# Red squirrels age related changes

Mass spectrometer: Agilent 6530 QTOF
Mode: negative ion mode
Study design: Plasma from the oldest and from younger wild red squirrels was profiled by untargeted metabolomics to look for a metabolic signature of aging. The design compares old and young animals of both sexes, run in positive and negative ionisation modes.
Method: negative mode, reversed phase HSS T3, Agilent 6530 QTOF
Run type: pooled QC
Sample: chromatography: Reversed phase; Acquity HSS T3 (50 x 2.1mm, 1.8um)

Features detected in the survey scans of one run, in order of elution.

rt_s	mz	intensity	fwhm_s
259	222.077	5.9e3	6
259	179.041	2.0e3	3
260	175.021	1.3e3	10
261	337.054	4.1e3	10
261	327.021	2.7e3	4
261	305.036	2.1e3	9
262	158.081	4.1e3	7
262	207.050	1.4e3	30
264	143.071	1.3e3	7
265	187.060	2.3e3	7
265	259.133	2.2e3	10
266	127.039	1.3e3	9
267	295.047	2.2e3	12
267	187.014	4.0e3	9
268	281.100	2.8e3	7
268	145.045	1.6e3	4
269	265.029	1.4e3	8
269	145.042	1.8e3	5
271	189.011	1.5e3	12
273	205.839	2.1e3	46
275	153.019	3.3e3	19
278	300.018	2.8e3	28
278	207.836	2.0e3	46
278	180.973	1.5e3	44
282	259.130	4.8e3	6
283	131.071	5.5e3	5
284	163.039	1.7e3	8
286	138.056	2.6e3	6
286	219.123	2.2e3	7
286	182.046	1.8e3	5
288	249.088	2.6e3	7
289	401.108	3.5e3	5
290	187.014	3.2e3	13
290	158.082	1.3e3	6
291	160.841	8.3e3	13
291	164.835	2.5e3	9
292	313.093	3.1e3	6
292	245.010	7.0e3	5
292	281.101	2.7e3	10
293	291.894	2.3e3	8
293	259.816	2.0e3	9
294	257.819	5.7e3	8
294	308.113	5.2e3	6
294	238.007	3.5e3	7
294	308.009	2.3e3	8
294	303.925	2.1e3	7
295	134.060	6.8e3	6
295	197.807	6.4e3	4
295	342.886	4.6e3	5
295	580.131	2.2e3	5
295	398.904	2.1e3	7
295	179.171	1.6e3	6
295	305.920	1.5e3	8
295	447.077	1.5e3	7
295	531.137	1.4e3	5
295	195.811	5.0e3	5
295	557.260	3.2e3	4
295	199.804	2.8e3	5
295	289.897	2.1e3	7
295	314.026	1.8e3	9
295	437.050	1.7e3	6
295	481.973	1.3e3	5
296	255.822	5.7e3	9
296	331.099	1.9e3	7
296	189.076	1.3e3	9
298	162.838	8.2e3	12
298	165.023	1.2e3	7
298	529.109	1.5e3	5
300	175.061	4.4e3	8
300	207.051	1.4e3	32
301	369.083	2.5e3	4
301	287.023	1.9e3	9
302	323.133	1.3e3	6
303	343.104	1.8e3	8
304	151.040	3.4e3	4
304	121.029	3.2e3	5
310	293.114	5.7e3	7
311	355.067	4.1e3	7
312	207.051	1.4e3	19
314	164.928	1.6e3	54
318	242.941	1.2e3	7
319	252.087	1.2e3	6
320	263.104	1.8e3	6
320	261.102	2.4e3	5
321	261.104	2.6e3	6
321	259.109	2.1e3	6
321	151.040	2.8e3	5
322	107.050	1.8e3	5
322	555.244	1.5e3	4
325	175.096	2.7e3	6
326	201.076	1.6e3	5
327	194.996	5.2e3	6
327	266.995	2.5e3	5
327	197.008	2.1e3	6
327	264.908	1.7e3	5
328	297.064	4.4e3	5
328	131.071	2.9e3	4
328	262.909	2.7e3	6
328	261.903	2.1e3	6
328	263.902	1.5e3	7
328	256.964	1.2e3	6
329	222.014	1.3e3	9
330	203.092	2.7e3	5
331	178.977	2.6e3	220
332	190.928	1.7e3	183
333	163.040	2.4e3	10
333	187.007	3.3e3	8
338	341.089	6.4e3	8
338	363.070	1.3e3	7
339	467.133	5.6e3	5
339	199.058	5.1e3	5
339	59.015	3.3e3	5
339	477.161	2.0e3	6
339	431.156	5.2e3	5
339	189.029	2.1e3	6
339	159.065	1.4e3	6
340	215.032	1.2e3	18
343	547.167	1.4e3	7
344	255.822	2.6e3	47
345	228.043	2.8e3	5
345	74.025	2.0e3	5
345	260.054	6.1e3	6
345	250.026	3.6e3	4
345	385.139	1.5e3	5
346	162.839	5.9e3	13
346	257.819	2.8e3	45
346	367.064	1.3e3	7
346	160.841	6.4e3	15
346	213.982	1.6e3	17
347	151.040	2.6e3	5
349	265.075	3.0e3	12
351	181.048	1.7e3	5
352	290.892	1.6e3	6
353	121.029	4.1e3	9
353	233.007	3.9e3	9
353	222.978	2.1e3	9
355	188.092	2.4e3	6
358	189.112	1.3e3	9
361	223.060	1.2e3	5
366	170.081	1.4e3	5
372	510.155	5.0e3	7
373	230.996	1.9e3	9
375	180.973	1.8e3	217
378	199.058	1.5e3	6
380	265.074	1.5e3	6
380	245.050	1.2e3	8
382	201.023	4.0e3	10
384	299.077	3.9e3	10
384	135.045	2.3e3	5
386	231.077	6.6e3	6
386	197.023	1.2e3	19
389	397.106	2.3e3	5
390	429.119	1.4e3	5
390	158.116	1.4e3	5
391	203.092	1.6e3	5
392	185.080	1.3e3	5
393	199.058	2.2e3	6
393	191.024	1.2e3	8
393	189.029	1.3e3	6
396	369.082	1.7e3	6
396	250.088	2.2e3	6
397	317.077	1.8e3	6
397	190.050	1.5e3	6
399	59.015	2.6e3	5
400	233.043	8.0e3	5
400	223.014	4.1e3	5
400	353.100	1.8e3	4
400	225.010	1.7e3	5
400	250.038	1.6e3	3
404	381.111	3.2e3	5
404	134.865	1.8e3	278
404	283.133	3.4e3	4
405	413.124	2.7e3	5
405	241.075	1.8e3	10
405	403.095	1.4e3	5
405	179.055	1.2e3	26
409	241.115	2.4e3	5
410	283.083	7.3e3	6
411	273.092	2.0e3	5
411	205.839	2.5e3	81
412	131.071	1.6e3	7
413	192.066	3.5e3	5
417	179.054	1.3e3	31
419	172.098	6.1e3	5
421	164.928	1.8e3	97
423	163.040	6.0e3	6
424	207.009	1.5e3	14
425	182.082	2.4e3	5
430	413.174	1.5e3	5
431	143.071	1.9e3	9
433	206.082	3.4e3	6
434	233.042	5.5e3	5
434	197.023	1.2e3	30
434	223.015	1.8e3	6
435	201.018	1.3e3	4
436	241.108	1.3e3	4
437	207.836	2.3e3	160
437	207.049	1.5e3	36
439	163.041	1.6e3	5
440	240.085	2.5e3	6
440	255.822	2.0e3	26
447	203.091	1.4e3	6
453	413.122	3.3e3	5
454	403.092	1.7e3	6
454	179.050	1.2e3	9
456	199.096	1.7e3	7
456	145.087	1.2e3	4
456	184.097	2.2e3	5
457	485.076	1.6e3	13
459	165.032	6.2e3	6
459	245.093	3.4e3	6
459	239.088	1.4e3	4
460	217.108	7.8e3	5
462	337.149	1.3e3	5
463	413.173	1.3e3	4
464	375.137	1.3e3	5
464	421.137	1.7e3	4
465	207.052	1.5e3	14
468	145.042	4.6e3	5
469	161.045	1.9e3	165
469	248.980	1.4e3	4
471	297.098	2.6e3	5
471	469.114	1.7e3	5
472	186.112	1.5e3	5
473	215.092	4.7e3	5
473	207.080	2.6e3	4
473	274.069	1.9e3	5
474	172.098	3.6e3	5
475	336.109	1.6e3	6
475	273.009	1.4e3	4
475	273.007	1.5e3	12
476	140.986	3.7e3	222
476	179.054	1.3e3	29
480	363.070	3.2e3	5
480	353.041	1.8e3	6
483	255.822	2.2e3	56
484	377.136	1.6e3	5
484	102.957	1.5e3	80
484	196.025	2.0e3	6
485	313.081	2.2e3	5
486	477.177	1.5e3	5
486	343.140	2.2e3	10
487	164.927	1.7e3	54
489	163.040	1.3e3	7
492	203.128	1.3e3	5
495	967.004	1.7e3	434
495	207.930	1.3e3	73
499	259.118	4.4e3	5
500	303.109	3.6e3	12
501	203.031	1.2e3	5
502	135.045	1.5e3	6
503	194.983	2.0e3	7
503	575.198	5.9e3	4
504	202.108	4.5e3	5
504	297.038	3.4e3	6
504	205.012	1.4e3	6
504	138.027	2.1e3	5
505	222.000	1.5e3	8
506	257.013	3.6e3	12
506	535.181	1.7e3	5
506	145.087	3.2e3	6
507	195.063	4.3e3	5
507	307.140	1.7e3	5
509	201.022	2.7e3	18
510	283.088	1.3e3	9
511	529.264	1.5e3	5
512	174.956	6.1e3	219
512	190.927	1.3e3	9
512	608.787	1.7e3	5
513	179.055	1.2e3	18
513	242.944	1.5e3	52
514	171.066	1.9e3	7
514	257.818	1.8e3	9
514	421.116	1.3e3	5
516	471.078	2.0e3	2
516	783.183	1.5e3	3
517	405.095	4.1e3	9
517	404.097	2.6e3	9
517	476.094	1.4e3	8
517	781.225	4.9e3	6
517	491.063	1.5e3	8
518	415.128	1.8e3	8
518	385.115	1.3e3	7
519	239.144	7.1e3	5
519	221.134	2.4e3	5
519	283.131	2.1e3	7
519	443.109	1.3e3	7
519	509.970	4.0e3	6
519	391.139	3.7e3	6
519	143.086	3.5e3	6
519	443.104	1.8e3	4
519	408.130	1.5e3	7
519	347.302	1.4e3	4
520	775.225	3.6e3	6
520	521.240	3.1e3	5
520	779.246	1.5e3	7
520	565.987	1.4e3	7
520	791.199	1.2e3	5
520	441.121	1.6e3	8
520	831.226	1.3e3	6
521	475.092	4.7e3	8
521	175.097	3.8e3	6
521	782.225	2.0e3	8
521	435.162	1.4e3	4
521	771.216	2.2e3	8
521	479.113	1.4e3	8
522	481.109	4.6e3	10
522	471.008	3.2e3	9
522	471.075	2.5e3	6
522	473.006	2.2e3	8
524	245.139	3.0e3	5
525	201.113	2.4e3	6
526	272.055	1.4e3	4
526	242.943	1.3e3	11
530	535.182	1.3e3	6
531	143.071	2.1e3	10
532	219.123	2.4e3	6
533	217.108	2.3e3	8
533	236.092	4.4e3	5
534	359.126	1.9e3	4
535	145.086	1.8e3	10
538	242.945	1.2e3	7
538	325.093	1.7e3	6
542	509.238	1.6e3	5
542	309.044	1.6e3	17
543	159.102	3.3e3	5
543	717.289	2.3e3	4
543	407.110	1.6e3	5
544	483.125	2.3e3	5
544	477.108	1.8e3	4
545	473.100	1.5e3	3
552	242.944	1.4e3	41
560	529.266	6.1e3	6
560	179.055	1.3e3	18
566	297.098	2.8e3	5
569	401.182	1.8e3	3
570	529.265	4.4e3	5
573	369.119	5.0e3	5
574	345.136	1.4e3	4
575	401.181	1.3e3	5
577	181.049	1.5e3	6
578	190.928	1.7e3	76
578	401.169	1.4e3	4
578	207.051	1.4e3	49
579	185.081	3.6e3	5
580	345.154	2.3e3	4
580	793.858	2.9e3	4
580	543.244	2.2e3	5
581	265.075	4.4e3	11
583	754.327	1.5e3	4
584	743.335	7.7e3	4
584	491.157	4.9e3	5
586	230.082	3.8e3	5
586	189.113	2.6e3	5
586	134.866	2.3e3	244
589	164.927	2.0e3	134
590	245.147	2.2e3	7
591	535.183	1.7e3	5
592	217.108	3.3e3	6
598	957.970	1.2e3	296
599	525.234	2.3e3	6
600	242.944	1.6e3	22
602	477.176	2.1e3	5
602	527.246	1.6e3	6
605	513.268	1.6e3	5
606	523.218	3.2e3	8
606	281.082	4.2e3	6
606	335.208	1.3e3	4
607	533.166	1.6e3	5
610	515.287	4.1e3	5
611	189.112	2.5e3	5
614	477.177	1.3e3	5
616	306.138	1.5e3	5
618	248.960	1.2e3	55
619	145.087	7.7e3	6
621	219.847	1.3e3	40
623	515.287	5.9e3	5
630	245.140	1.2e3	9
633	261.134	1.4e3	5
634	242.945	1.4e3	63
634	207.836	3.1e3	102
638	186.113	1.3e3	5
639	236.993	2.6e3	7
640	247.022	3.4e3	5
640	135.045	1.7e3	5
640	201.113	1.3e3	5
641	495.127	1.8e3	6
641	523.219	1.5e3	5
642	541.131	2.3e3	3
642	541.135	2.5e3	4
642	531.105	1.9e3	5
645	525.234	5.1e3	5
647	221.946	1.3e3	69
649	487.306	1.8e3	6
649	265.850	1.4e3	18
649	189.112	1.3e3	5
651	349.106	3.2e3	6
651	205.839	3.3e3	110
651	313.129	1.9e3	5
652	359.135	2.8e3	5
